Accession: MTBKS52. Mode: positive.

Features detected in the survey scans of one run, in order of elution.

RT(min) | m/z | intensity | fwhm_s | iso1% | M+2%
16.36 | 536.519 | 4.2e1 | 4 | - | -
16.36 | 549.518 | 2.2e1 | 14 | - | -
16.36 | 541.567 | 2.0e1 | 5 | - | -
16.37 | 548.516 | 3.6e1 | 4 | - | -
16.37 | 593.598 | 3.0e1 | 3 | - | -
16.37 | 686.671 | 1.9e1 | 5 | - | -
16.37 | 876.666 | 1.7e1 | 3 | - | -
16.37 | 513.532 | 1.5e1 | 5 | - | -
16.38 | 608.619 | 5.5e1 | 9 | - | -
16.38 | 582.594 | 4.7e1 | 4 | - | -
16.38 | 648.658 | 3.9e1 | 9 | - | -
16.38 | 649.656 | 2.7e1 | 4 | - | -
16.38 | 556.595 | 2.2e1 | 7 | - | -
16.38 | 651.670 | 1.9e1 | 4 | - | -
16.39 | 582.610 | 4.4e1 | 5 | - | -
16.39 | 146.985 | 4.2e1 | 11 | - | -
16.39 | 565.563 | 3.3e1 | 4 | - | -
16.39 | 662.671 | 3.1e1 | 9 | - | -
16.39 | 441.346 | 2.3e1 | 8 | - | -
16.39 | 494.818 | 1.6e1 | 7 | - | -
16.39 | 480.459 | 1.6e1 | 7 | - | -
16.40 | 634.636 | 4.3e1 | 13 | - | -
16.40 | 630.608 | 4.2e1 | 7 | - | -
16.40 | 610.628 | 3.9e1 | 10 | - | -
16.40 | 526.537 | 3.0e1 | 8 | - | -
16.40 | 581.583 | 2.8e1 | 8 | - | -
16.40 | 336.325 | 2.7e1 | 3 | - | -
16.40 | 563.539 | 2.4e1 | 8 | - | -
16.40 | 573.517 | 1.7e1 | 5 | - | -
16.40 | 666.697 | 1.6e1 | 9 | - | -
16.40 | 659.632 | 1.5e1 | 2 | - | -
16.41 | 594.606 | 5.4e1 | 7 | 57 | -
16.41 | 646.631 | 3.9e1 | 21 | - | -
16.41 | 103.961 | 3.0e1 | 56 | - | -
16.41 | 399.318 | 2.0e1 | 3 | - | -
16.41 | 716.712 | 1.6e1 | 5 | - | -
16.41 | 338.349 | 6.4e1 | 16 | - | -
16.41 | 837.602 | 4.6e1 | 3 | - | -
16.41 | 624.644 | 3.5e1 | 11 | - | -
16.41 | 217.116 | 2.3e1 | 4 | - | -
16.41 | 623.633 | 2.0e1 | 4 | - | -
16.41 | 619.602 | 1.9e1 | 4 | - | -
16.42 | 568.591 | 4.6e1 | 12 | - | -
16.42 | 648.643 | 3.1e1 | 3 | - | -
16.42 | 621.324 | 2.9e1 | 2 | - | -
16.42 | 532.478 | 2.6e1 | 8 | - | -
16.42 | 597.618 | 2.5e1 | 6 | - | -
16.42 | 644.629 | 2.5e1 | 6 | - | -
16.42 | 546.501 | 2.4e1 | 4 | - | -
16.43 | 621.610 | 3.7e1 | 4 | - | -
16.43 | 660.652 | 3.7e1 | 7 | - | -
16.44 | 593.588 | 3.3e1 | 4 | - | -
16.44 | 605.586 | 2.8e1 | 5 | - | -
16.44 | 600.554 | 2.8e1 | 6 | - | -
16.44 | 789.643 | 2.8e1 | 3 | - | -
16.44 | 656.615 | 2.5e1 | 6 | - | -
16.44 | 520.486 | 2.2e1 | 11 | - | -
16.44 | 484.488 | 2.0e1 | 4 | - | -
16.44 | 690.682 | 1.9e1 | 6 | - | -
16.45 | 793.570 | 5.3e1 | 2 | 46 | -
16.45 | 522.507 | 3.7e1 | 5 | - | -
16.45 | 588.562 | 3.7e1 | 3 | - | -
16.45 | 607.601 | 3.1e1 | 10 | - | -
16.45 | 487.376 | 2.3e1 | 4 | - | -
16.45 | 637.662 | 2.0e1 | 8 | - | -
16.45 | 498.515 | 1.8e1 | 3 | - | -
16.45 | 603.585 | 1.8e1 | 7 | - | -
16.45 | 528.546 | 1.7e1 | 5 | - | -
16.45 | 111.521 | 1.6e1 | 10 | - | -
16.46 | 594.594 | 5.6e1 | 17 | - | -
16.46 | 638.664 | 3.1e1 | 7 | - | -
16.46 | 313.243 | 2.6e1 | 4 | - | -
16.46 | 546.517 | 1.9e1 | 3 | - | -
16.46 | 559.516 | 1.6e1 | 6 | - | -
16.46 | 136.027 | 1.6e1 | 10 | - | -
16.46 | 385.305 | 3.0e1 | 4 | - | -
16.46 | 401.290 | 2.8e1 | 4 | - | -
16.46 | 533.488 | 2.3e1 | 3 | - | -
16.46 | 170.099 | 1.7e1 | 5 | - | -
16.47 | 596.623 | 4.1e1 | 8 | - | -
16.47 | 750.548 | 3.2e1 | 3 | 53 | -
16.47 | 584.525 | 2.3e1 | 4 | - | -
16.47 | 508.484 | 1.9e1 | 4 | - | -
16.47 | 542.569 | 1.9e1 | 5 | - | -
16.48 | 538.542 | 4.5e1 | 5 | - | -
16.48 | 184.993 | 3.6e1 | 10 | - | -
16.48 | 542.578 | 1.7e1 | 9 | - | -
16.49 | 813.523 | 6.7e1 | 5 | 48 | -
16.49 | 604.589 | 4.7e1 | 9 | - | -
16.49 | 357.270 | 3.5e1 | 5 | - | -
16.49 | 579.571 | 2.9e1 | 17 | - | -
16.49 | 581.597 | 2.8e1 | 4 | - | -
16.49 | 619.613 | 2.6e1 | 8 | - | -
16.49 | 537.512 | 2.5e1 | 7 | - | -
16.49 | 443.342 | 2.4e1 | 6 | - | -
16.49 | 692.698 | 1.8e1 | 5 | - | -
16.50 | 705.524 | 5.9e1 | 3 | - | -
16.50 | 406.339 | 4.3e1 | 8 | - | -
16.50 | 607.310 | 2.1e1 | 3 | - | -
16.50 | 707.502 | 1.8e1 | 3 | - | -
16.50 | 112.090 | 1.8e1 | 11 | - | -
16.51 | 700.583 | 4.9e1 | 5 | - | -
16.51 | 632.617 | 4.9e1 | 11 | - | -
16.51 | 705.541 | 3.7e1 | 6 | - | -
16.51 | 522.515 | 2.9e1 | 4 | - | -
16.51 | 628.586 | 2.7e1 | 6 | - | -
16.51 | 445.320 | 2.6e1 | 3 | - | -
16.51 | 635.637 | 2.3e1 | 5 | - | -
16.51 | 558.511 | 2.0e1 | 7 | - | -
16.51 | 508.497 | 1.9e1 | 4 | - | -
16.52 | 578.571 | 5.9e1 | 5 | - | -
16.52 | 638.220 | 3.8e1 | 10 | - | -
16.52 | 645.623 | 2.5e1 | 12 | - | -
16.52 | 217.113 | 2.4e1 | 3 | - | -
16.52 | 594.606 | 5.4e1 | 5 | - | -
16.52 | 401.295 | 4.2e1 | 9 | - | -
16.52 | 602.567 | 3.8e1 | 7 | - | -
16.52 | 614.189 | 2.8e1 | 8 | - | -
16.52 | 498.501 | 2.5e1 | 5 | - | -
16.52 | 628.212 | 1.6e1 | 4 | - | -
16.53 | 550.535 | 4.4e1 | 3 | 58 | -
16.53 | 325.331 | 3.9e1 | 4 | - | -
16.53 | 577.553 | 2.5e1 | 4 | - | -
16.53 | 616.160 | 2.3e1 | 6 | - | -
16.53 | 539.544 | 2.2e1 | 6 | - | -
16.53 | 484.395 | 2.1e1 | 4 | - | -
16.53 | 662.508 | 1.7e1 | 4 | - | -
16.53 | 407.347 | 1.6e1 | 5 | - | -
16.54 | 620.618 | 5.4e1 | 8 | - | -
16.54 | 582.603 | 5.2e1 | 3 | - | -
16.54 | 313.243 | 2.9e1 | 18 | - | -
16.54 | 273.170 | 2.1e1 | 9 | - | -
16.55 | 540.554 | 3.1e1 | 7 | - | -
16.55 | 662.672 | 2.8e1 | 3 | - | -
16.55 | 625.667 | 2.4e1 | 5 | - | -
16.55 | 631.597 | 2.4e1 | 4 | - | -
16.55 | 587.523 | 2.3e1 | 9 | - | -
16.55 | 586.541 | 2.2e1 | 5 | - | -
16.55 | 537.523 | 2.1e1 | 5 | - | -
16.55 | 141.004 | 1.9e1 | 4 | - | -
16.55 | 517.450 | 1.6e1 | 5 | - | -
16.56 | 612.516 | 5.1e1 | 4 | - | -
16.56 | 617.466 | 4.1e1 | 5 | - | -
16.56 | 627.217 | 3.3e1 | 8 | - | -
16.56 | 567.584 | 3.0e1 | 4 | - | -
16.56 | 385.299 | 2.9e1 | 12 | - | -
16.56 | 588.552 | 2.8e1 | 4 | - | -
16.56 | 399.323 | 2.5e1 | 4 | - | -
16.56 | 603.569 | 2.3e1 | 8 | - | -
16.56 | 510.512 | 2.2e1 | 9 | - | -
16.56 | 597.621 | 2.0e1 | 8 | - | -
16.56 | 523.508 | 1.9e1 | 7 | - | -
16.56 | 498.512 | 1.6e1 | 3 | - | -
16.56 | 250.187 | 1.6e1 | 6 | - | -
16.57 | 630.601 | 3.3e1 | 9 | - | -
16.57 | 139.990 | 3.0e1 | 11 | - | -
16.57 | 547.501 | 2.4e1 | 7 | - | -
16.57 | 626.203 | 6.3e1 | 3 | - | -
16.57 | 627.206 | 4.2e1 | 9 | - | -
16.57 | 638.653 | 3.7e1 | 6 | - | -
16.57 | 563.543 | 2.5e1 | 4 | - | -
16.57 | 672.644 | 2.0e1 | 4 | - | -
16.57 | 637.648 | 1.9e1 | 5 | - | -
16.58 | 182.198 | 4.4e1 | 19 | - | -
16.58 | 573.443 | 3.9e1 | 3 | - | -
16.58 | 520.490 | 2.6e1 | 7 | - | -
16.58 | 642.610 | 2.3e1 | 2 | - | -
16.58 | 487.366 | 2.2e1 | 7 | - | -
16.58 | 570.606 | 2.1e1 | 9 | - | -
16.59 | 578.575 | 6.3e1 | 4 | - | -
16.59 | 146.985 | 4.1e1 | 13 | - | -
16.59 | 550.539 | 3.8e1 | 7 | - | -
16.59 | 583.612 | 2.4e1 | 10 | - | -
16.59 | 652.687 | 2.4e1 | 5 | - | -
16.59 | 584.612 | 2.3e1 | 8 | - | -
16.59 | 688.676 | 2.0e1 | 8 | - | -
16.59 | 647.629 | 1.8e1 | 4 | - | -
16.60 | 662.663 | 3.1e1 | 9 | - | -
16.60 | 588.560 | 2.8e1 | 3 | - | -
16.60 | 512.523 | 2.6e1 | 9 | - | -
16.60 | 586.533 | 2.5e1 | 6 | - | -
16.60 | 627.551 | 1.6e1 | 5 | - | -
16.61 | 564.553 | 4.5e1 | 14 | - | -
16.61 | 548.526 | 4.2e1 | 16 | - | -
16.61 | 562.545 | 3.6e1 | 4 | - | -
16.61 | 602.566 | 3.5e1 | 9 | - | -
16.61 | 529.425 | 3.4e1 | 6 | - | -
16.61 | 554.569 | 3.1e1 | 10 | 50 | -
16.61 | 605.580 | 2.7e1 | 4 | - | -
16.61 | 103.958 | 2.5e1 | 20 | - | -
16.61 | 556.590 | 1.6e1 | 5 | - | -
16.61 | 331.214 | 1.5e1 | 3 | - | -
16.62 | 590.570 | 4.5e1 | 21 | - | -
16.62 | 607.600 | 3.2e1 | 4 | - | -
16.62 | 487.375 | 2.4e1 | 6 | - | -
16.62 | 415.298 | 1.6e1 | 3 | - | -
16.62 | 243.889 | 1.5e1 | 5 | - | -
16.63 | 338.352 | 4.7e1 | 8 | - | -
16.63 | 610.634 | 3.6e1 | 7 | - | -
16.63 | 551.539 | 2.4e1 | 6 | - | -
16.63 | 623.643 | 2.4e1 | 5 | - | -
16.63 | 508.482 | 2.2e1 | 4 | - | -
16.63 | 637.661 | 2.1e1 | 5 | - | -
16.63 | 541.555 | 1.9e1 | 3 | - | -
16.63 | 537.515 | 1.7e1 | 3 | - | -
16.63 | 484.394 | 1.6e1 | 6 | - | -
16.63 | 664.690 | 2.7e1 | 4 | - | -
16.63 | 560.530 | 1.9e1 | 6 | - | -
16.63 | 577.415 | 1.9e1 | 5 | - | -
16.64 | 592.595 | 4.2e1 | 4 | - | -
16.64 | 441.353 | 3.4e1 | 5 | - | -
16.64 | 650.668 | 3.2e1 | 8 | - | -
16.64 | 485.394 | 2.8e1 | 5 | - | -
16.64 | 273.171 | 2.2e1 | 4 | - | -
16.65 | 357.265 | 4.2e1 | 4 | - | -
16.65 | 634.632 | 3.7e1 | 5 | - | -
16.65 | 555.579 | 2.0e1 | 7 | - | -
16.65 | 531.393 | 1.9e1 | 4 | - | -
16.65 | 678.691 | 1.7e1 | 4 | - | -
16.65 | 102.074 | 1.6e1 | 5 | - | -
16.66 | 487.367 | 2.6e1 | 8 | - | -
16.66 | 579.572 | 2.2e1 | 6 | - | -
16.66 | 509.484 | 1.9e1 | 3 | - | -
16.67 | 805.576 | 4.8e1 | 3 | - | -
16.67 | 261.151 | 4.3e1 | 4 | - | -
16.67 | 595.602 | 2.2e1 | 6 | - | -
16.67 | 422.337 | 2.1e1 | 5 | - | -
16.68 | 415.290 | 6.0e1 | 3 | - | -
16.68 | 338.346 | 4.7e1 | 8 | - | -
16.68 | 550.545 | 3.1e1 | 4 | - | -
16.68 | 660.652 | 2.8e1 | 10 | - | -
16.68 | 621.627 | 2.4e1 | 5 | - | -
16.68 | 112.092 | 2.2e1 | 4 | - | -
16.68 | 663.651 | 1.6e1 | 4 | - | -
16.68 | 644.622 | 2.7e1 | 4 | - | -
16.68 | 597.607 | 2.1e1 | 7 | - | -
16.69 | 783.580 | 6.8e1 | 4 | - | -
16.69 | 608.612 | 5.1e1 | 8 | - | -
16.69 | 146.982 | 2.8e1 | 3 | - | -
16.69 | 631.600 | 2.5e1 | 5 | - | -
16.69 | 565.569 | 2.4e1 | 6 | - | -
16.69 | 485.387 | 2.2e1 | 2 | - | -
16.69 | 533.482 | 2.0e1 | 3 | - | -
16.69 | 702.698 | 1.6e1 | 10 | - | -
16.69 | 102.092 | 1.6e1 | 6 | - | -
16.70 | 445.319 | 3.3e1 | 12 | - | -
16.71 | 607.602 | 2.6e1 | 5 | - | -
16.71 | 553.556 | 2.6e1 | 7 | - | -
16.71 | 563.550 | 1.7e1 | 6 | - | -
16.72 | 524.516 | 3.3e1 | 6 | - | -
16.72 | 674.662 | 2.7e1 | 8 | - | -
16.72 | 399.313 | 2.4e1 | 3 | - | -
16.72 | 531.455 | 2.0e1 | 3 | - | -
16.73 | 609.610 | 3.0e1 | 4 | - | -
16.73 | 577.556 | 2.7e1 | 15 | - | -
16.73 | 619.588 | 2.4e1 | 3 | - | -
16.73 | 663.475 | 2.4e1 | 7 | - | -
16.73 | 647.650 | 2.1e1 | 4 | - | -
16.73 | 429.321 | 1.9e1 | 6 | - | -
16.73 | 670.627 | 1.9e1 | 5 | - | -
16.73 | 587.546 | 1.7e1 | 5 | - | -
16.74 | 591.573 | 3.1e1 | 4 | - | -
16.74 | 605.590 | 2.7e1 | 11 | - | -
16.74 | 632.623 | 4.4e1 | 14 | - | -
16.74 | 401.299 | 4.2e1 | 11 | - | -
16.74 | 588.548 | 3.0e1 | 10 | - | -
16.74 | 512.532 | 2.8e1 | 7 | - | -
16.75 | 608.623 | 4.6e1 | 3 | - | -
16.75 | 146.986 | 3.3e1 | 5 | - | -
16.75 | 102.131 | 2.9e1 | 11 | - | -
16.75 | 103.961 | 2.4e1 | 10 | - | -
16.75 | 574.541 | 2.2e1 | 4 | - | -
16.75 | 484.492 | 1.7e1 | 6 | - | -
16.76 | 640.596 | 2.7e1 | 6 | - | -
16.76 | 545.473 | 2.3e1 | 5 | - | -
16.77 | 594.609 | 5.2e1 | 10 | - | -
16.77 | 562.536 | 4.2e1 | 2 | - | -
16.77 | 552.547 | 3.9e1 | 7 | - | -
16.77 | 560.522 | 3.5e1 | 9 | - | -
16.77 | 690.704 | 1.8e1 | 4 | - | -
16.78 | 634.637 | 4.6e1 | 20 | - | -
16.78 | 596.618 | 4.3e1 | 11 | - | -
16.78 | 522.507 | 3.4e1 | 3 | 49 | -
16.78 | 443.336 | 3.0e1 | 8 | - | -
16.78 | 551.541 | 2.7e1 | 4 | - | -
16.78 | 399.320 | 2.7e1 | 4 | - | -
16.78 | 617.591 | 1.8e1 | 5 | - | -
16.79 | 568.590 | 4.9e1 | 8 | 40 | -
16.79 | 648.648 | 4.1e1 | 5 | - | -
16.79 | 533.487 | 2.1e1 | 4 | - | -
16.79 | 112.016 | 1.8e1 | 4 | - | -
16.79 | 512.518 | 2.6e1 | 4 | - | -
16.79 | 553.559 | 2.5e1 | 5 | - | -
16.79 | 575.535 | 1.9e1 | 4 | - | -
16.79 | 279.173 | 1.6e1 | 4 | - | -
16.80 | 630.609 | 3.1e1 | 10 | - | -
16.80 | 638.670 | 3.0e1 | 5 | - | -
16.80 | 581.590 | 2.7e1 | 11 | - | -
16.81 | 616.585 | 4.2e1 | 24 | - | -
16.81 | 510.510 | 3.1e1 | 6 | - | -
16.81 | 589.536 | 2.6e1 | 5 | - | -
16.81 | 586.529 | 2.2e1 | 4 | - | -
16.81 | 520.490 | 2.1e1 | 5 | - | -
16.81 | 547.503 | 1.8e1 | 4 | - | -
16.81 | 680.716 | 1.5e1 | 5 | - | -
16.82 | 415.295 | 3.3e1 | 6 | - | -
16.82 | 560.106 | 2.1e1 | 6 | - | -
16.82 | 543.465 | 1.9e1 | 8 | - | -
16.82 | 527.537 | 1.9e1 | 5 | - | -
16.82 | 597.627 | 1.8e1 | 6 | - | -
16.82 | 691.540 | 1.7e1 | 3 | - | -
16.83 | 406.335 | 4.5e1 | 11 | - | -
16.83 | 658.617 | 4.4e1 | 6 | - | -
16.83 | 660.642 | 4.2e1 | 8 | - | -
16.83 | 663.480 | 3.3e1 | 10 | - | -
16.83 | 574.543 | 3.0e1 | 7 | - | -
16.83 | 503.114 | 2.1e1 | 6 | - | -
16.83 | 672.647 | 2.1e1 | 6 | - | -
16.83 | 553.573 | 1.9e1 | 7 | - | -
16.84 | 401.284 | 3.7e1 | 6 | - | -
16.84 | 595.600 | 3.5e1 | 8 | - | -
16.84 | 607.608 | 3.0e1 | 8 | - | -
16.84 | 654.632 | 2.6e1 | 4 | - | -
16.84 | 628.584 | 2.4e1 | 11 | - | -
16.84 | 733.539 | 2.1e1 | 5 | - | -
16.85 | 558.100 | 6.0e1 | 5 | - | -
16.85 | 578.570 | 5.4e1 | 16 | - | -
16.85 | 520.149 | 4.9e1 | 6 | - | -
16.85 | 646.632 | 4.4e1 | 9 | - | -
16.85 | 182.193 | 4.2e1 | 20 | - | -
16.85 | 636.648 | 4.1e1 | 12 | - | -
16.85 | 565.209 | 2.9e1 | 6 | - | -
16.85 | 580.198 | 2.7e1 | 4 | - | -
16.85 | 385.301 | 2.7e1 | 9 | - | -
16.85 | 566.204 | 2.6e1 | 5 | - | -
16.85 | 273.174 | 2.5e1 | 11 | - | -
16.85 | 521.480 | 2.2e1 | 12 | - | -
16.85 | 707.488 | 1.9e1 | 4 | - | -
16.85 | 559.106 | 5.9e1 | 6 | - | -
16.85 | 538.531 | 5.7e1 | 9 | - | -
16.85 | 580.583 | 5.0e1 | 9 | - | -
16.85 | 536.521 | 4.1e1 | 30 | - | -
16.85 | 526.532 | 3.3e1 | 5 | - | -
16.85 | 548.526 | 2.9e1 | 5 | - | -
16.85 | 664.669 | 2.8e1 | 4 | - | -
16.85 | 675.647 | 1.9e1 | 8 | - | -
16.85 | 686.675 | 1.8e1 | 6 | - | -
16.85 | 514.541 | 1.5e1 | 2 | - | -
16.86 | 604.588 | 5.0e1 | 10 | - | -
16.86 | 763.535 | 2.3e1 | 7 | - | -
16.86 | 678.687 | 2.0e1 | 7 | - | -
16.86 | 355.289 | 1.9e1 | 4 | - | -
16.86 | 692.711 | 1.6e1 | 3 | - | -
16.87 | 606.604 | 5.4e1 | 11 | - | -
16.87 | 357.265 | 3.8e1 | 7 | - | -
16.87 | 602.564 | 3.8e1 | 13 | - | -
16.87 | 532.477 | 2.5e1 | 6 | - | -
16.87 | 341.268 | 2.0e1 | 4 | - | -
16.87 | 570.605 | 1.8e1 | 10 | - | -
16.88 | 618.601 | 5.1e1 | 23 | - | -
16.88 | 646.639 | 3.9e1 | 3 | - | -
16.88 | 217.109 | 2.3e1 | 10 | - | -
16.88 | 313.247 | 2.2e1 | 4 | - | -
16.88 | 663.672 | 2.1e1 | 8 | - | -
16.88 | 758.244 | 1.9e1 | 3 | - | -
16.88 | 615.559 | 1.9e1 | 3 | - | -
16.88 | 489.336 | 1.6e1 | 5 | - | -
16.89 | 618.591 | 4.9e1 | 4 | - | -
16.89 | 540.548 | 3.7e1 | 10 | - | -
16.89 | 579.579 | 3.3e1 | 4 | - | -
16.89 | 217.112 | 2.8e1 | 18 | - | -
16.89 | 561.517 | 2.0e1 | 3 | - | -
16.89 | 112.087 | 1.9e1 | 6 | - | -
16.89 | 679.697 | 1.8e1 | 4 | - | -
16.89 | 136.024 | 1.7e1 | 5 | - | -
16.89 | 215.132 | 1.5e1 | 7 | - | -
16.90 | 620.616 | 5.5e1 | 17 | 50 | -
16.90 | 650.658 | 4.2e1 | 20 | - | -
16.90 | 554.564 | 4.1e1 | 10 | - | -
16.90 | 610.636 | 3.7e1 | 12 | - | -
16.90 | 508.486 | 2.5e1 | 4 | - | -
16.90 | 688.684 | 2.2e1 | 7 | - | -
16.90 | 631.606 | 2.1e1 | 6 | - | -
16.90 | 103.962 | 1.9e1 | 6 | - | -
16.90 | 542.567 | 1.7e1 | 5 | - | -
16.90 | 670.627 | 1.6e1 | 5 | - | -
16.91 | 578.579 | 5.0e1 | 3 | - | -
16.91 | 582.601 | 4.1e1 | 5 | - | -
16.91 | 581.598 | 3.0e1 | 7 | - | -
16.91 | 522.499 | 2.6e1 | 3 | - | -
16.91 | 765.523 | 2.1e1 | 4 | - | -
16.92 | 562.538 | 4.0e1 | 12 | - | -
16.92 | 406.339 | 3.9e1 | 5 | - | -
16.92 | 524.522 | 3.5e1 | 10 | - | -
16.92 | 565.557 | 3.2e1 | 11 | - | -
16.92 | 638.665 | 2.3e1 | 5 | - | -
16.92 | 429.324 | 2.3e1 | 5 | - | -
16.92 | 642.601 | 2.3e1 | 3 | - | -
16.92 | 617.585 | 2.2e1 | 7 | - | -
16.92 | 531.382 | 2.0e1 | 6 | - | -
